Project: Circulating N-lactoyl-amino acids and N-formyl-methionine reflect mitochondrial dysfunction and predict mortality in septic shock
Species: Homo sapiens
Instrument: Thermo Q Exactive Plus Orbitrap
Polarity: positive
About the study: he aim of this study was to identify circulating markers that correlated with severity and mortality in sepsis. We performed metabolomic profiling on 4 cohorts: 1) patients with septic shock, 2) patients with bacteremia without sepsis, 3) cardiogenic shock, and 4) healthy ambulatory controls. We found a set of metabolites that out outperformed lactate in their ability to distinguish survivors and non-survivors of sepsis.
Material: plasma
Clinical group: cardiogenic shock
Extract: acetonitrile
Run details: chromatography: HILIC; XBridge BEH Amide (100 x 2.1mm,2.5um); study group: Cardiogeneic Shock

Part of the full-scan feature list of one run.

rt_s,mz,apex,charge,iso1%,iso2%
314,327.008,4.4e4,-,-,-
315,127.050,1.1e6,1,5,-
315,221.063,6.3e5,-,-,-
315,350.154,5.4e5,-,-,-
315,191.103,5.2e5,-,-,-
315,268.052,4.3e5,-,-,-
315,128.071,2.8e5,-,-,-
315,190.107,2.7e5,-,-,-
315,390.105,2.7e5,-,-,-
315,82.945,1.9e5,-,-,-
315,146.092,1.8e5,-,-,-
315,227.084,1.5e5,-,-,-
315,175.119,1.2e5,-,-,-
315,208.118,1.0e5,-,-,-
315,289.071,1.0e5,-,-,-
315,306.030,8.9e4,-,-,-
315,180.049,8.6e4,-,-,-
315,97.040,7.8e4,-,-,-
315,572.234,7.4e4,-,-,-
315,208.088,6.8e4,-,-,-
315,172.072,6.3e4,-,-,-
315,255.101,5.2e4,-,-,-
315,97.076,4.5e4,-,-,-
316,263.074,9.1e5,1,10,-
316,366.116,8.0e5,-,-,-
316,492.186,6.7e5,1,24,-
316,291.106,4.6e5,-,-,-
316,120.066,4.2e5,-,-,-
316,132.077,3.6e5,-,-,-
316,413.141,3.1e5,-,-,-
316,307.026,2.8e5,-,-,-
316,147.113,2.2e5,-,-,-
316,248.976,2.1e5,-,-,-
316,81.045,1.8e5,-,-,-
316,396.126,1.3e5,-,-,-
316,224.095,1.1e5,-,-,-
316,523.142,1.1e5,-,-,-
316,170.092,1.1e5,-,-,-
316,202.082,9.4e4,-,-,-
316,288.087,9.3e4,-,-,-
316,313.046,9.1e4,-,-,-
316,189.124,8.0e4,-,-,-
316,219.048,7.1e4,-,-,-
316,192.102,7.0e4,-,-,-
316,265.116,5.3e4,-,-,-
316,214.089,4.5e4,-,-,-
316,115.087,4.4e4,-,-,-
316,227.139,4.2e4,-,-,-
317,134.081,1.1e6,1,5,-
317,246.091,6.1e5,-,-,-
317,418.157,3.6e5,-,-,-
317,232.129,3.5e5,-,-,-
317,202.069,3.2e5,-,-,-
317,334.139,3.1e5,-,-,-
317,318.095,2.7e5,-,-,-
317,156.077,2.6e5,-,-,-
317,208.100,2.0e5,-,-,-
317,110.071,1.6e5,-,-,-
317,125.071,1.6e5,-,-,-
317,245.161,1.4e5,-,-,-
317,73.076,7.5e4,-,-,-
317,139.098,6.9e4,-,-,-
317,203.102,6.7e4,-,-,-
317,110.060,6.1e4,-,-,-
317,89.071,5.8e4,-,-,-
317,135.080,5.7e4,-,-,-
317,199.181,5.2e4,-,-,-
317,126.066,5.0e4,-,-,-
317,261.076,5.0e4,-,-,-
317,226.155,4.9e4,-,-,-
319,295.129,8.5e5,-,-,-
319,417.198,7.5e5,-,-,-
319,212.999,6.1e5,-,-,-
319,233.063,6.1e5,-,-,-
319,267.109,2.8e5,-,-,-
319,230.186,2.4e5,-,-,-
319,267.120,2.1e5,-,-,-
319,99.055,1.6e5,-,-,-
319,215.139,1.3e5,-,-,-
319,243.095,9.9e4,-,-,-
319,349.073,6.6e4,-,-,-
319,101.035,4.9e4,-,-,-
320,407.075,3.5e5,-,-,-
320,161.129,3.3e5,-,-,-
320,75.055,2.4e5,-,-,-
320,175.144,1.4e5,-,-,-
320,346.222,1.3e5,-,-,-
320,344.207,1.2e5,-,-,-
320,104.992,7.9e4,-,-,-
320,76.076,5.7e4,-,-,-
320,205.086,4.5e4,-,-,-
320,112.076,4.2e4,-,-,-
321,160.097,7.4e5,-,-,-
321,221.042,6.9e5,-,-,-
321,119.073,6.3e5,-,-,-
321,194.118,5.0e5,-,-,-
321,117.066,4.6e5,-,-,-
321,93.065,2.9e5,-,-,-
321,85.040,2.4e5,-,-,-
321,159.076,1.8e5,-,-,-
321,227.045,1.7e5,-,-,-
321,224.043,1.7e5,-,-,-
321,131.082,1.6e5,-,-,-
321,279.048,1.1e5,-,-,-
321,446.135,1.1e5,-,-,-
321,101.071,8.7e4,-,-,-
321,117.102,6.7e4,-,-,-
322,375.098,2.1e5,-,-,-
323,204.042,6.7e5,-,-,-
323,186.053,5.0e5,-,-,-
323,476.744,2.3e5,-,-,-
323,414.744,1.9e5,-,-,-
323,176.128,1.3e5,-,-,-
323,281.090,6.6e4,-,-,-
325,166.951,1.0e6,-,-,-
325,263.002,5.8e5,-,-,-
325,198.053,5.4e5,-,-,-
325,317.003,3.6e5,-,-,-
325,267.111,2.7e5,-,-,-
325,148.940,2.4e5,-,-,-
325,176.882,2.1e5,-,-,-
325,196.961,2.1e5,-,-,-
325,86.909,1.9e5,-,-,-
325,218.043,1.8e5,-,-,-
325,232.074,1.7e5,-,-,-
325,200.068,1.4e5,-,-,-
325,574.720,1.0e5,-,-,-
325,304.061,9.5e4,-,-,-
325,351.099,8.8e4,-,-,-
325,258.878,5.6e4,-,-,-
325,312.902,5.2e4,-,-,-
326,84.911,4.8e5,-,-,-
326,274.910,4.4e5,-,-,-
326,169.961,2.9e5,-,-,-
326,168.949,1.7e5,-,-,-
326,434.830,1.6e5,-,-,-
326,193.998,1.0e5,-,-,-
326,314.845,7.3e4,-,-,-
327,414.897,7.7e5,-,-,-
327,112.896,6.9e5,-,-,-
327,668.737,4.2e5,1,32,64
327,532.806,3.8e5,-,-,-
327,109.917,3.7e5,-,-,-
327,376.806,3.5e5,-,-,-
327,432.851,3.3e5,-,-,-
327,632.759,2.8e5,-,-,-
327,474.803,2.7e5,-,-,-
327,214.084,2.7e5,-,-,-
327,416.895,2.4e5,-,-,-
327,638.736,2.3e5,-,-,-
327,79.990,2.2e5,-,-,-
327,514.872,2.1e5,-,-,-
327,355.012,1.6e5,-,-,-
327,182.888,1.4e5,-,-,-
327,96.934,1.1e5,-,-,-
327,552.810,1.1e5,-,-,-
327,574.740,1.1e5,-,-,-
327,180.878,1.1e5,-,-,-
327,634.762,1.1e5,-,-,-
327,650.786,9.4e4,-,-,-
327,362.905,9.4e4,-,-,-
327,436.809,5.8e4,-,-,-
328,486.838,1.1e6,1,13,46
328,374.809,1.1e6,-,-,-
328,532.845,9.6e5,1,17,-
328,862.714,9.6e5,1,29,70
328,822.779,9.2e5,1,17,76
328,122.925,9.1e5,-,-,-
328,434.867,8.6e5,-,-,-
328,318.879,8.2e5,-,-,-
328,472.785,7.7e5,1,7,49
328,584.815,6.9e5,-,-,-
328,630.823,6.8e5,-,-,-
328,630.782,6.5e5,1,11,45
328,960.692,5.6e5,-,-,-
328,388.860,5.2e5,-,-,-
328,220.902,5.2e5,-,-,-
328,121.923,4.6e5,-,-,-
328,512.875,4.6e5,-,-,-
328,962.684,4.2e5,-,-,-
328,294.880,4.0e5,-,-,-
328,428.796,3.9e5,-,-,-
328,376.825,3.8e5,-,-,-
328,766.713,3.8e5,-,-,-
328,716.747,3.7e5,-,-,-
328,804.672,3.6e5,1,41,89
328,586.813,3.5e5,-,-,-
328,570.762,3.5e5,-,-,-
328,610.851,3.4e5,-,-,-
328,920.756,3.4e5,-,-,-
328,608.718,3.3e5,-,-,-
328,735.718,3.1e5,-,-,-
328,617.771,3.0e5,-,-,-
328,637.740,2.9e5,-,-,-
328,687.726,2.9e5,-,-,-
328,717.744,2.8e5,-,-,-
328,922.755,2.8e5,-,-,-
328,728.800,2.7e5,-,-,-
328,526.772,2.6e5,-,-,-
328,589.748,2.6e5,-,-,-
